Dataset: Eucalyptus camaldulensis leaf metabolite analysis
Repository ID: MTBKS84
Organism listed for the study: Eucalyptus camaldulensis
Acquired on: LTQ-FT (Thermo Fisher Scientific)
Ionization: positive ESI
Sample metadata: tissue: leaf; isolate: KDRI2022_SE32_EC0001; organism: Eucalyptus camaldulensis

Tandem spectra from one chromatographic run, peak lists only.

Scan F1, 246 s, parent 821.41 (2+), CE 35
[1247.62=22  1246.56=28  1227.55=28  1226.53=34  1170.46=21  1169.46=30  1134.62=16  1133.43=30  1070.50=16  1042.47=11  962.49=13  813.61=23  812.68=100  805.18=16  804.42=51  803.82=13  799.52=15  798.86=14  792.08=13  791.02=12  747.63=19  738.98=35  733.69=18  725.08=21  702.27=16  691.01=23  683.47=15  682.50=68  676.99=24  669.54=14  668.52=42  648.40=16  583.39=13  478.27=26  421.42=10  396.28=15]

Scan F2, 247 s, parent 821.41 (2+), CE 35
[1247.57=31  1246.59=42  1227.49=22  1226.54=49  1170.72=23  1169.45=45  1141.52=16  1134.51=21  1133.52=43  1059.59=19  962.49=19  813.09=100  812.37=41  804.15=64  799.20=27  791.82=25  790.89=19  747.61=20  739.43=15  738.78=34  734.07=15  733.44=22  730.15=15  725.20=23  701.85=12  690.97=26  682.55=100  677.03=24  674.01=12  668.54=58  648.22=28  583.45=13  577.31=18  478.32=30  421.30=15  396.37=23]

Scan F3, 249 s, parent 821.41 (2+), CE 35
[1247.71=17  1246.63=34  1227.71=13  1226.55=64  1170.52=22  1169.51=36  1141.70=10  1134.51=14  1133.48=23  1070.43=19  1059.57=9  962.55=26  813.57=17  812.69=100  804.98=13  804.25=57  798.90=20  790.57=11  747.69=12  739.49=17  738.85=31  733.75=27  730.25=10  725.04=20  702.37=11  690.97=22  682.42=66  677.51=19  676.89=13  673.82=10  668.57=48  659.84=9  648.24=13  583.42=9  577.42=11  478.39=21]

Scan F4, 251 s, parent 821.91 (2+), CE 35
[1363.69=9  1247.56=21  1246.62=25  1227.65=15  1226.50=31  1170.51=22  1169.51=26  1134.58=12  1133.57=19  1070.42=10  963.63=10  962.57=10  813.69=21  812.78=100  805.06=25  804.28=35  799.09=20  771.02=10  747.83=14  739.07=36  733.74=18  725.18=23  702.23=19  691.20=18  683.38=14  682.38=64  680.38=9  677.06=22  673.91=9  669.50=13  668.60=33  648.50=11  583.49=10  577.38=9  478.27=20  421.30=11]

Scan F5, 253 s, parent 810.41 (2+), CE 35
[1222.59=4  1221.58=9  1165.64=9  1164.51=19  1066.56=3  1065.47=10  994.48=5  793.52=7  792.79=4  788.55=4  787.92=14  736.52=100  727.76=5  722.57=19  680.02=58  666.02=15  456.17=2  308.24=3]

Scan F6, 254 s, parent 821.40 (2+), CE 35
[1363.59=18  1247.66=27  1246.60=52  1227.59=28  1226.53=60  1170.53=25  1169.45=51  1141.58=16  1134.54=22  1133.53=49  1070.41=17  1059.45=14  962.47=16  813.55=18  812.72=100  805.00=24  804.18=76  799.08=32  791.63=17  739.59=16  738.89=40  733.60=40  725.46=22  724.79=15  701.81=16  690.84=26  682.97=36  682.34=54  677.55=14  676.93=16  668.89=38  668.26=38  648.34=26  478.23=25  421.24=20  396.16=21]

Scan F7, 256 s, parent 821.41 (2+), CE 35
[1363.55=12  1247.70=23  1246.67=39  1227.54=25  1226.53=49  1170.46=31  1169.51=45  1141.61=11  1134.50=16  1133.49=38  1070.47=16  1059.47=15  962.55=19  813.51=15  812.72=100  804.45=77  800.78=12  799.58=12  798.95=20  738.93=52  733.55=33  724.99=24  702.03=31  690.76=23  682.94=24  682.20=67  680.44=12  677.15=25  673.79=17  668.55=54  648.37=18  583.37=16  577.36=14  478.26=20  421.27=13  396.26=16]

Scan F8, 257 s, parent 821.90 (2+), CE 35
[1247.61=17  1246.60=24  1227.60=21  1226.63=33  1170.50=19  1169.49=30  1134.59=17  1133.52=26  1070.49=9  962.52=12  813.58=31  812.73=100  804.93=19  804.31=46  799.26=28  771.11=10  747.47=10  739.63=12  738.86=29  734.04=13  733.43=10  726.12=10  725.47=14  724.84=15  701.91=17  693.64=13  691.19=20  683.01=41  682.29=42  680.45=11  676.85=14  669.48=10  668.59=38  577.33=11  478.31=19  396.27=14]

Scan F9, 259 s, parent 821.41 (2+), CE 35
[1247.59=22  1246.56=32  1227.58=30  1226.56=37  1170.53=20  1169.49=32  1141.58=13  1134.63=16  1133.52=42  1071.50=9  1070.30=13  962.43=14  813.07=58  812.43=44  805.06=19  804.17=47  799.09=33  747.54=12  739.58=13  738.77=30  733.64=30  726.24=10  725.14=23  701.94=14  693.43=10  691.50=9  690.78=20  682.48=100  677.50=12  676.73=17  668.49=51  660.66=8  648.40=14  478.34=22  421.26=12  396.18=15]

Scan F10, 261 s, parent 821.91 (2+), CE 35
[1363.66=12  1247.56=23  1246.63=45  1227.54=27  1226.51=48  1170.58=22  1169.46=40  1141.55=14  1134.59=16  1133.51=27  1071.41=14  1070.35=14  1059.46=12  962.39=18  813.55=51  812.69=100  804.62=65  799.23=31  790.68=16  747.64=15  739.56=27  738.85=31  733.75=26  725.08=30  693.45=15  691.08=33  682.89=48  682.13=48  677.09=40  669.00=39  668.35=33  648.30=14  577.38=13  478.24=22  421.31=12  396.27=18]

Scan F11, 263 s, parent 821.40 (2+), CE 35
[1363.58=9  1247.63=18  1246.69=35  1227.57=23  1226.56=44  1170.54=19  1169.52=29  1134.62=20  1133.49=28  1070.42=14  962.43=14  813.50=37  812.70=100  805.09=29  804.17=46  799.07=22  790.62=9  748.20=11  747.30=10  739.07=47  733.38=18  725.86=11  725.11=25  702.17=23  691.03=19  682.56=84  681.67=9  677.51=11  676.87=11  668.59=57  660.06=15  648.23=15  583.39=10  577.44=15  478.31=24  396.23=13]

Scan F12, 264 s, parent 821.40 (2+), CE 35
[1363.58=9  1247.63=19  1246.58=43  1227.57=18  1226.53=52  1170.60=10  1169.56=31  1141.45=14  1134.60=17  1133.50=33  1070.61=9  1059.33=8  962.51=17  812.86=100  804.47=43  803.75=15  799.26=22  791.63=9  771.08=9  738.98=40  733.72=16  724.89=23  702.10=20  691.05=21  682.49=67  680.38=9  677.47=11  676.85=18  673.81=11  668.51=33  659.95=19  648.44=17  583.46=10  577.41=12  478.30=19  396.18=16]

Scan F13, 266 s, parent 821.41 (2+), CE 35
[1363.55=10  1247.58=13  1246.58=27  1227.54=25  1226.57=32  1170.50=12  1169.51=35  1141.69=10  1134.62=12  1133.55=31  1070.54=14  813.52=24  812.74=100  805.01=20  804.24=35  799.16=22  791.64=11  739.01=34  733.76=19  725.57=17  724.79=13  702.04=14  693.30=11  690.90=16  683.03=21  682.30=51  680.32=10  677.51=18  676.74=16  673.60=11  669.62=14  668.58=46  577.37=10  478.24=18  421.33=10  396.24=13]

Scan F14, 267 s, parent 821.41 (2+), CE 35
[1247.64=29  1246.62=56  1227.56=43  1226.57=60  1170.49=31  1169.48=50  1133.57=51  1070.60=19  1059.56=18  962.71=16  813.18=96  812.44=70  804.97=31  804.26=100  798.89=28  791.20=33  747.63=16  739.53=43  738.84=49  733.62=69  725.08=39  702.11=35  693.61=18  691.04=36  682.95=45  682.26=90  680.26=18  676.90=36  674.11=19  668.54=77  660.06=22  648.49=22  583.42=29  577.34=21  478.36=36  396.34=21]

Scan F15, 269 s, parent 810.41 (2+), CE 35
[1222.68=4  1221.58=8  1165.54=7  1164.53=19  1066.59=4  1065.50=9  994.41=5  793.70=5  792.95=5  788.04=20  736.54=100  728.06=5  723.01=5  722.39=9  680.01=53  671.28=2  666.00=16  308.20=3]

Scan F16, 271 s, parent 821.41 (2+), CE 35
[1247.62=23  1246.57=51  1227.54=25  1226.54=56  1170.55=22  1169.47=34  1141.57=13  1134.62=14  1133.57=41  1076.48=13  1070.46=19  1059.49=13  962.54=16  813.49=17  812.70=96  804.88=29  804.11=63  799.07=29  771.31=11  747.37=14  739.04=56  733.62=26  730.68=11  725.03=27  702.03=14  690.89=37  682.41=100  676.84=16  668.57=73  660.10=18  648.40=20  600.90=13  583.50=11  577.44=11  478.25=26  396.17=25]

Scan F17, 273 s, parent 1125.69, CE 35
[1107.65=27  1106.73=15  1097.68=3  1096.62=2  1067.64=100  1066.61=67  1039.72=4  1038.66=2  996.71=7  995.73=6  864.65=2]

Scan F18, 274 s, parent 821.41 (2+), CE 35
[1363.69=12  1247.66=16  1246.60=26  1227.47=13  1226.49=33  1170.51=20  1169.42=30  1141.49=10  1134.51=17  1133.52=22  1070.37=10  1059.49=12  962.45=13  813.52=31  812.76=100  804.86=38  804.12=42  799.17=26  771.13=10  747.43=9  739.92=9  739.10=36  733.62=28  725.13=23  702.07=18  693.58=10  690.98=25  682.47=70  677.19=24  669.57=11  668.54=46  648.44=12  583.28=14  577.39=12  478.26=19  396.31=15]

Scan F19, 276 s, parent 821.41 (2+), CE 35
[1247.55=26  1246.55=38  1228.60=8  1227.56=31  1226.51=40  1170.50=16  1169.48=25  1141.56=9  1134.51=11  1133.49=27  1070.49=14  962.44=10  813.50=48  812.73=100  805.01=23  804.26=36  800.19=9  799.18=29  748.29=8  739.01=32  733.56=20  725.14=22  701.82=11  693.61=13  690.76=17  683.09=26  682.34=52  677.11=24  668.62=37  659.78=11  648.27=17  600.95=10  583.30=9  577.33=11  478.34=18  396.17=12]

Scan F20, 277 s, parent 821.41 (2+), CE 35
[1363.70=15  1247.60=39  1246.60=57  1227.51=35  1226.53=79  1170.62=22  1169.54=60  1141.47=15  1134.55=20  1133.55=39  1070.45=21  962.48=37  813.08=76  812.41=59  804.19=100  798.97=45  790.59=20  747.20=20  739.07=69  733.59=35  725.05=31  702.14=23  693.63=15  691.04=55  683.03=26  682.31=74  680.35=20  677.06=44  668.94=23  668.28=50  659.65=20  648.42=21  583.43=16  478.30=33  421.40=20  396.26=19]

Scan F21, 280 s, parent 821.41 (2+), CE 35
[1247.72=24  1246.53=33  1227.41=28  1226.48=51  1170.56=21  1169.51=50  1141.49=19  1134.47=18  1133.43=28  1070.47=15  963.47=13  962.43=16  812.71=100  804.86=17  804.11=48  799.52=13  798.90=23  739.07=47  733.54=32  725.60=15  724.89=17  702.43=25  701.82=14  691.00=34  685.08=11  682.95=30  682.24=50  676.90=14  673.65=21  668.94=34  668.25=32  583.44=13  577.38=15  478.31=24  421.34=14  396.31=14]

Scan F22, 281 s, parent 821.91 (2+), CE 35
[1247.60=19  1246.65=28  1227.52=22  1226.49=36  1170.55=17  1169.47=35  1141.63=9  1134.63=14  1133.55=21  1070.46=10  962.47=18  813.55=31  812.77=100  804.89=20  804.18=35  799.82=9  798.98=20  791.24=13  738.95=37  733.68=29  725.05=26  701.78=11  693.48=9  691.08=30  683.09=22  682.35=44  680.31=9  677.60=12  669.65=12  668.55=48  660.51=11  659.76=11  648.29=11  577.42=10  478.23=21  396.29=10]

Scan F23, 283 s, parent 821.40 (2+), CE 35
[1363.61=20  1247.65=13  1246.63=45  1227.61=26  1226.48=50  1170.63=26  1169.55=46  1141.67=14  1134.59=23  1133.54=45  1070.44=19  962.46=18  813.54=23  812.62=100  804.27=77  798.93=23  790.27=13  739.47=16  738.86=38  733.45=24  730.36=19  724.84=24  702.02=12  693.72=17  690.82=14  682.57=94  677.15=34  669.06=19  668.32=56  659.58=13  648.49=22  622.73=12  577.34=16  478.30=30  421.39=19  396.33=16]

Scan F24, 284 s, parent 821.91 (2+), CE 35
[1247.65=17  1246.77=36  1227.51=29  1226.52=35  1170.57=20  1169.46=43  1134.68=12  1133.54=34  1070.49=15  962.64=12  813.53=42  812.73=91  805.15=38  804.22=65  799.65=12  798.97=20  747.79=17  739.65=21  738.86=28  733.50=23  725.55=20  724.81=13  702.07=17  693.58=12  690.94=35  685.15=16  682.55=100  676.96=36  673.77=12  669.44=13  668.50=55  660.01=12  648.37=19  583.30=13  577.38=12  478.24=25]

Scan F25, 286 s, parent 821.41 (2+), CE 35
[1247.68=23  1246.58=48  1227.52=27  1226.59=61  1170.52=32  1169.45=53  1134.58=29  1133.54=37  1076.46=14  1070.41=18  962.51=16  813.71=12  812.96=85  812.35=58  804.31=88  798.90=20  795.84=13  790.94=16  757.17=13  748.14=15  739.08=65  733.50=40  730.37=15  725.03=26  693.49=20  691.01=31  682.54=100  680.48=12  677.11=45  668.48=73  659.68=15  648.40=18  577.43=20  478.37=22  421.37=14  396.29=25]

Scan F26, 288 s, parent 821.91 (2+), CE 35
[1247.53=16  1246.62=30  1227.60=18  1226.52=27  1170.47=18  1169.50=30  1141.52=12  1134.53=15  1133.52=27  1071.37=9  1070.40=10  962.54=10  813.67=29  812.76=100  804.78=52  803.84=14  799.24=20  748.69=10  747.39=10  739.09=49  734.05=16  733.39=10  725.11=28  701.95=11  693.40=9  691.12=20  682.91=31  682.29=44  677.06=23  669.30=10  668.52=45  659.68=10  648.35=10  577.31=10  478.26=18  396.28=14]

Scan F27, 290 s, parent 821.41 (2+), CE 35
[1247.72=21  1246.61=40  1227.55=21  1226.63=44  1170.50=33  1169.48=36  1134.65=19  1133.59=37  1070.40=13  1059.68=13  963.53=12  962.53=15  813.57=43  812.76=100  805.06=31  804.21=50  800.71=13  799.69=17  798.87=15  792.35=12  790.49=13  738.95=34  734.09=13  733.47=16  725.08=32  702.15=14  683.09=41  682.35=61  676.97=29  669.05=38  668.27=34  660.00=18  648.48=19  577.41=17  478.29=19  396.25=23]

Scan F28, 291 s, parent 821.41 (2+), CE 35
[1247.62=37  1246.62=52  1227.47=43  1226.49=76  1170.61=29  1169.45=50  1134.58=27  1133.49=45  1076.56=16  1059.49=16  962.54=20  813.15=100  812.43=83  804.37=87  799.21=49  795.62=16  791.70=15  738.98=56  733.72=35  725.16=26  702.48=21  701.85=23  693.67=27  690.84=34  682.90=32  682.29=88  677.54=21  676.88=26  674.14=24  668.55=86  648.42=31  583.39=16  577.37=23  478.25=34  421.29=16  396.30=19]

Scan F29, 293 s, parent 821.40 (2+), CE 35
[1247.59=27  1246.61=45  1227.56=37  1226.53=55  1170.57=22  1169.47=36  1141.49=18  1134.50=17  1133.63=43  1070.44=21  1042.59=14  962.55=17  813.57=14  812.69=100  804.51=68  803.86=32  799.22=43  792.04=14  739.00=60  734.09=14  733.32=17  730.39=17  726.43=14  725.15=24  702.06=20  693.62=29  691.10=23  682.53=84  677.07=31  673.63=14  669.97=13  668.56=77  648.42=24  577.50=14  478.28=34  396.38=23]

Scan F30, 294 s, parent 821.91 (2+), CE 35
[1363.45=14  1247.61=31  1246.59=38  1227.56=25  1226.51=50  1170.59=18  1169.53=46  1134.55=22  1133.52=22  1071.47=15  1070.35=13  962.53=13  813.64=33  812.72=100  805.10=19  804.19=50  800.19=13  799.19=31  747.57=13  739.61=29  738.84=23  733.64=34  730.48=13  725.13=28  702.22=20  691.61=14  690.79=18  682.96=45  682.24=64  677.41=16  676.79=18  669.56=13  668.56=59  648.36=20  478.33=24  396.23=22]

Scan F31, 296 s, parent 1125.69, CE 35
[1107.64=29  1106.62=16  1097.70=4  1067.64=100  1066.59=78  1039.70=5  1038.64=3  996.59=7  995.55=5]

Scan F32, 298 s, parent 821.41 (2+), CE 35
[1363.69=19  1247.59=23  1246.70=36  1227.53=23  1226.52=63  1170.60=21  1169.48=39  1141.46=17  1134.57=14  1133.65=43  1070.46=21  1042.51=14  963.51=14  962.48=14  813.16=69  812.40=60  805.02=14  804.32=57  803.70=17  799.51=15  798.89=24  747.69=21  739.10=54  734.01=19  733.35=17  724.84=23  701.90=17  690.81=27  682.52=100  680.36=22  677.05=23  668.46=66  583.38=15  478.31=23  421.22=13  396.19=15]

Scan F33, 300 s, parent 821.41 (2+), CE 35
[1247.53=11  1246.64=29  1227.58=20  1226.56=48  1170.55=17  1169.48=40  1134.28=10  1133.46=27  1070.45=14  1059.66=11  1042.49=10  962.54=11  813.56=12  812.76=91  804.93=19  804.25=40  799.10=28  791.41=10  790.15=12  747.73=15  738.84=31  733.63=28  730.46=9  724.73=17  702.02=19  693.22=10  690.80=17  682.53=100  676.80=14  674.44=13  668.60=52  648.44=9  583.47=16  577.37=13  478.32=24  396.31=13]

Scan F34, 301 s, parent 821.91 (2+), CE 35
[1363.73=14  1247.75=19  1246.66=42  1227.54=23  1226.53=43  1170.42=23  1169.47=35  1141.54=13  1133.57=28  1070.39=14  1059.48=14  962.50=17  813.65=25  812.73=100  805.02=28  804.30=41  799.20=25  791.27=14  747.41=12  739.02=50  733.66=31  725.05=29  702.15=14  691.53=15  690.79=21  683.39=18  682.50=71  680.33=15  677.06=23  668.61=38  659.61=12  648.32=17  583.53=14  577.31=17  478.32=24  396.33=12]

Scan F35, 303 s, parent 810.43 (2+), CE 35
[1222.54=3  1221.52=9  1165.55=8  1164.51=19  1066.51=2  1065.49=9  994.45=4  793.99=2  793.23=8  788.04=18  781.41=2  773.05=4  736.52=100  727.69=5  722.57=16  680.01=53  666.03=15  308.25=3]

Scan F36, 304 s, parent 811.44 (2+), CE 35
[1223.59=2  1222.60=5  1221.59=5  1166.60=4  1165.54=12  1164.52=12  1066.44=5  1065.48=6  995.46=3  994.49=3  802.13=6  794.16=4  793.24=6  789.08=5  788.29=16  737.55=18  736.70=100  728.35=2  727.73=4  723.43=2  722.72=11  680.96=12  680.15=46  667.10=3  666.16=14  656.88=5  654.80=2  308.22=2]

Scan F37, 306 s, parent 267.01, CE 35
[243.72=18  225.90=100]

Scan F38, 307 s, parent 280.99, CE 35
[270.89=4  269.15=3  267.84=3  264.22=3  263.00=34  260.27=11  258.08=8  257.30=4  255.01=5  254.13=3  253.11=29  252.49=5  251.28=3  250.09=3  249.11=4  245.13=9  244.33=4  242.05=5  239.97=100  239.11=17  238.04=4  237.13=47  236.17=5  235.12=29  225.00=8  224.07=7  222.11=9  219.07=4  213.96=3  206.96=7  202.00=3  197.17=4  195.13=8  183.04=19  177.09=10  131.11=11]

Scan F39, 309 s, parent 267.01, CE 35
[243.80=19  225.92=100]

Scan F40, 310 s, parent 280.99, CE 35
[271.93=13  270.90=8  269.16=18  267.13=14  266.28=26  265.13=12  263.12=50  261.08=14  260.23=22  258.12=6  257.49=11  255.05=10  252.99=38  250.93=13  245.13=23  241.15=7  239.99=100  239.28=28  238.14=8  237.02=73  234.93=29  225.08=16  224.00=11  223.05=8  222.12=15  221.03=5  210.13=6  203.14=9  195.16=26  193.15=6  185.10=7  182.97=16  180.96=6  177.11=31  175.14=11  131.14=23]
